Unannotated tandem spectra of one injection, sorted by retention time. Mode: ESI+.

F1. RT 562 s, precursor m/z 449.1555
365.0858 2
383.0968 10
403.1226 24
408.1268 6
421.1338 100
426.1389 54
444.1495 45
449.1538 6

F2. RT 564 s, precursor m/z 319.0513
190.9535 2
220.1242 1
223.1105 1
254.8455 1
272.8560 2
277.0039 1
319.0507 100

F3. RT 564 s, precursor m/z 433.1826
94.0745 8
120.9746 8
190.2438 9
218.0795 9
283.1514 17
313.1619 31
317.1348 9
319.1870 23
343.1714 29
345.2762 82
371.2910 31
373.1832 36
373.2307 16
403.1936 51
405.1565 16
415.2756 100

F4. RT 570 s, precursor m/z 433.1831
89.0594 8
97.0123 8
121.8522 8
177.7913 8
186.1280 10
208.8059 8
273.0907 8
274.7848 8
283.1511 13
313.1629 26
319.1863 16
330.2545 47
343.1721 21
345.2742 36
371.2917 14
373.1821 40
375.2525 18
403.1931 31
415.2731 100

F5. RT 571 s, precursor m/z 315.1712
114.9611 3
153.1020 3
154.1083 34
170.0854 62
181.0865 2
186.1647 3
283.1152 2
315.1705 100

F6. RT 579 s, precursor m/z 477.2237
55.0584 1
67.0004 1
82.8917 1
103.0383 2
130.1246 1
185.0419 2
185.1529 3
188.1340 1
215.0522 7
237.7720 1
245.0625 15
249.1840 1
253.1823 2
259.8874 1
275.0731 13
277.9907 1
305.0844 6
318.2271 2
327.1774 30
330.8485 1
331.2602 6
351.1923 2
357.1870 13
359.0586 1
387.1983 24
389.3391 2
417.2086 49
417.2942 5
433.1577 1
447.2193 54
477.2296 100

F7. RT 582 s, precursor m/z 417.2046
109.0997 2
155.1413 2
185.0403 2
185.1532 6
215.0522 7
245.0633 8
297.1667 4
327.1769 72
357.1872 28
381.7046 2
387.1978 56
417.2088 100

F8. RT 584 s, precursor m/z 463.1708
87.0463 9
119.8536 6
131.9863 6
141.8575 6
219.0233 5
313.1621 11
373.1807 7
375.2816 6
397.1126 51
403.1946 12
405.2961 12
417.1396 35
418.6665 6
433.2021 13
435.1490 100
440.1501 29
458.1653 32
460.4819 5

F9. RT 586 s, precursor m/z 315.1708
114.9611 3
153.1020 3
154.1082 32
170.0854 63
181.0861 2
186.1644 2
187.1114 1
283.1142 2
297.3331 2
315.1702 100

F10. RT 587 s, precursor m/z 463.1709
379.1000 4
397.1123 8
399.1267 3
417.1385 20
422.1425 10
435.1496 100
440.1547 71
453.1560 2
458.1655 69
463.1680 11

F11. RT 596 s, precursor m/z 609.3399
609.3392 100

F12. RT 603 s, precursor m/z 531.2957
78.1040 16
131.0492 100
150.1039 18
219.0528 19
241.8866 20
243.1998 17
280.7626 17
282.7738 27
364.9375 18
477.2363 19

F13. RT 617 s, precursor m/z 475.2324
62.9319 12
64.0744 14
84.9112 12
92.8633 13
109.0305 13
130.1211 14
161.0699 15
164.0341 13
193.0986 13
194.1089 30
196.9953 100
210.0096 16
213.7592 21
263.1427 27
273.0261 51
276.1139 14
283.1309 35
291.1364 27
381.1826 13
417.2960 27
447.1693 18
457.3286 33
468.9277 14

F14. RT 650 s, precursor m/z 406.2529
360.3229 100
406.2534 24

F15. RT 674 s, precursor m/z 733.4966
55.0664 3
69.0444 100
70.0418 3
70.0483 13
75.9861 3
112.9478 4
142.8572 4
162.1270 3
169.0472 6
198.2323 4
263.1080 3
284.9050 3
389.6968 4
477.3153 8
545.4440 4
673.4983 3
729.5095 3

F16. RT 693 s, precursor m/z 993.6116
72.0360 1
85.0374 1
101.0537 1
119.9155 1
129.0548 3
147.0657 3
201.1122 6
229.7348 1
236.1862 2
275.1486 1
304.9996 2
313.2372 10
314.2400 3
340.6886 1
401.2176 5
402.2251 2
423.1936 1
481.2758 21
482.2782 7
512.5546 2
512.9025 1
521.2225 1
535.3234 20
536.3246 9
537.7776 1
561.6208 2
594.3820 1
678.1140 2
681.3804 12
682.3826 5
713.6005 2
735.4270 7
736.4205 3
818.7990 2
881.4718 2
993.6087 100

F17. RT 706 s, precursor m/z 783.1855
65.8952 4
84.9499 5
101.0070 6
125.0603 4
164.9452 5
227.2006 11
229.0000 10
232.9994 5
280.0151 5
362.4055 6
575.6321 5
765.5234 7
783.1853 100

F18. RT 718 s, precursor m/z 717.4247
51.9457 4
89.0597 5
89.9011 5
98.9992 4
99.1163 5
111.8530 4
153.0527 8
173.9032 4
195.0613 5
195.0987 12
209.0790 7
228.1480 13
247.2790 4
301.1989 7
349.7117 6
402.2872 39
403.9881 4
416.3054 15
422.7292 5
425.1880 10
441.2165 9
461.3224 9
481.2460 15
489.3547 15
495.9771 5
497.2768 43
514.2405 9
523.4664 10
641.9512 5
655.3777 8
669.4037 100
687.4109 9
702.4001 92
717.4179 18

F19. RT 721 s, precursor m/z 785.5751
65.9350 1
68.0449 1
93.9034 1
125.1260 1
176.0436 1
200.8605 1
244.7476 1
264.8041 2
337.1861 2
372.0365 1
467.0512 1
526.4816 1
698.9014 1
713.1132 1
725.5297 1
785.5736 100

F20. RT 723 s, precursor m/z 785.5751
55.0709 1
75.0268 1
96.9772 2
117.0914 1
155.1887 1
162.9650 1
180.9370 1
244.2062 1
262.3199 1
272.9869 1
279.0011 1
367.9670 1
672.3783 1
781.9201 1
785.5731 100

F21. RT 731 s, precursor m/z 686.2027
91.0570 46
93.0536 5
114.0730 8
149.0443 11
167.0549 33
169.0518 6
221.0834 6
223.0625 7
225.0423 26
226.0431 8
227.0214 6
227.0398 9
239.0944 50
240.0944 13
241.0908 19
268.9769 6
285.0092 11
287.0073 5
299.0605 23
300.0620 7
301.0575 17
303.0201 9
341.0167 5
343.0132 5
355.0689 26
356.0693 16
357.0677 30
359.0275 84
360.0281 51
361.0255 100
373.0786 5
375.0760 6
418.9926 5
420.9929 8
429.0851 6
431.0860 11

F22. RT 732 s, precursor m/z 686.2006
91.0570 46
114.0733 7
149.0448 8
167.0551 38
168.0554 6
169.0517 7
221.0841 8
223.0632 8
225.0428 29
226.0437 11
227.0218 6
227.0408 9
239.0949 44
240.0961 15
241.0911 17
268.9801 6
285.0107 9
287.0074 7
299.0601 23
300.0613 7
301.0580 16
303.0192 7
343.0164 8
355.0698 32
356.0667 15
357.0672 28
359.0276 95
360.0278 57
361.0256 100
373.0775 5
375.0792 7
418.9936 6
420.9921 12
429.0849 9
430.0869 6
431.0887 16

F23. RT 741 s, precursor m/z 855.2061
123.9670 3
140.0119 2
142.0644 2
223.7729 3
249.1575 2
277.3116 3
286.2873 3
549.5059 2
738.4941 2
855.2034 100

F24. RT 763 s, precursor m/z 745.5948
89.0394 3
95.0848 8
109.1003 8
117.8340 3
166.0468 4
195.0990 56
208.2012 3
226.2581 3
240.9816 6
254.9988 8
258.0044 3
268.9760 6
272.9722 9
274.9886 4
282.0049 4
284.9940 4
286.9883 4
325.0764 15
327.0945 4
339.0933 10
380.9152 3
409.1675 5
467.3690 12
489.3546 77
544.3252 4
551.5002 21
573.4768 13
587.4925 3
670.2938 4
717.5383 4
745.5941 100

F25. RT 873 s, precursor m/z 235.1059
111.0533 16
113.9632 2
131.9739 4
134.9036 1
151.0387 47
154.9902 1
182.9149 1
224.9274 3
229.9268 4
235.1057 100

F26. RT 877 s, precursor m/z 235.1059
111.0532 17
113.9637 3
131.9737 5
151.0386 48
154.9905 1
207.0307 1
207.0531 1
211.9275 1
224.9268 2
226.8937 1
229.9263 4
235.1055 100

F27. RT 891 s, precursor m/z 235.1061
111.0533 18
113.9631 2
131.9739 4
151.0387 47
207.0306 1
207.0523 2
224.9259 2
229.9269 4
235.1058 100

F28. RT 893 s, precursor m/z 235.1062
111.0532 19
113.9635 2
131.9736 4
151.0387 48
154.9893 1
207.0307 1
207.0526 1
224.9268 2
229.9272 4
235.1057 100

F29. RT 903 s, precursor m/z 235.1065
111.0533 17
151.0387 46
193.1227 1
235.1056 100

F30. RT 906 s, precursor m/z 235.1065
111.0534 14
149.0391 1
151.0388 45
167.8584 1
193.1217 1
226.8933 2
235.1059 100

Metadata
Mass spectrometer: LTQ Orbitrap Elite
Run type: blank
Method: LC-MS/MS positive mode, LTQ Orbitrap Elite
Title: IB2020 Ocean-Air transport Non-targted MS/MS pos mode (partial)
